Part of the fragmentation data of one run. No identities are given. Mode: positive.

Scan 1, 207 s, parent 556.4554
133.084 ... 6
177.111 ... 4
315.183 ... 26
371.238 ... 13
413.299 ... 5
427.308 ... 21
483.361 ... 5
483.382 ... 6
539.431 ... 36
556.455 ... 100

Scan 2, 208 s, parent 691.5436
278.222 ... 1
448.260 ... 2
449.266 ... 3
450.274 ... 2
560.387 ... 2
561.388 ... 10
562.392 ... 13
673.516 ... 2
674.515 ... 14
691.544 ... 100

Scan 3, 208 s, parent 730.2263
59.064 ... 100

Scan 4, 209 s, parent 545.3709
57.070 ... 5
113.135 ... 2
121.069 ... 2
165.098 ... 2
199.124 ... 4
209.117 ... 5
233.198 ... 8
263.201 ... 2
277.218 ... 9
545.376 ... 100

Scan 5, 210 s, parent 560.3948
57.077 ... 34
121.065 ... 49
133.084 ... 43
147.079 ... 31
149.099 ... 31
233.188 ... 44
234.189 ... 24
277.212 ... 100
403.231 ... 26
551.859 ... 30

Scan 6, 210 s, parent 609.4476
57.075 ... 87
133.085 ... 100

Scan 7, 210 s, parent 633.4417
121.069 ... 3
177.109 ... 4
219.175 ... 6
233.192 ... 6
277.218 ... 6
323.733 ... 2
359.215 ... 2
576.396 ... 3
620.451 ... 3
633.443 ... 100

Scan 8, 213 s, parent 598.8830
57.071 ... 3
121.065 ... 8
233.191 ... 16
277.220 ... 9
359.215 ... 5
363.174 ... 4
471.341 ... 9
533.277 ... 5
539.271 ... 5
598.890 ... 100

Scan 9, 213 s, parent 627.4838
57.073 ... 5
133.087 ... 5
147.080 ... 4
177.108 ... 6
209.119 ... 5
221.143 ... 5
277.220 ... 5
403.230 ... 36
515.355 ... 77
627.480 ... 100

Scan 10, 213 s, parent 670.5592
57.070 ... 1
88.114 ... 16
133.088 ... 2
277.223 ... 1
597.215 ... 2
653.282 ... 2
670.561 ... 100

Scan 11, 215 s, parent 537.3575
57.074 ... 2
121.064 ... 2
133.084 ... 1
165.089 ... 1
233.190 ... 2
277.222 ... 4
337.703 ... 2
535.604 ... 1
535.655 ... 3
537.351 ... 100

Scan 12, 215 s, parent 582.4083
121.065 ... 2
133.088 ... 1
161.095 ... 3
165.089 ... 2
277.218 ... 5
360.217 ... 2
565.250 ... 11
565.284 ... 2
576.408 ... 3
582.403 ... 100

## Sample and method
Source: Rattus norvegicus
Study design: Rats selectively bred for low (LCR) or high (HCR) running capacity were sampled at rest or after 10 minutes of exercise. Mitochondria isolated from gastrocnemius muscle were profiled by lipidomics-style LC-MS. The design compares exercise versus rest and the two lines.
Sample: method: positive mode; treatment: 10 minutes exercise; strain: high capacity runner (HCR); material: isolated skeletal muscle mitochondria (gastrocnemius)
Dataset: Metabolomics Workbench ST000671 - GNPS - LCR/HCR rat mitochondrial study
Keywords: Metabolomics Workbench, ST000671, MS analysis
Repository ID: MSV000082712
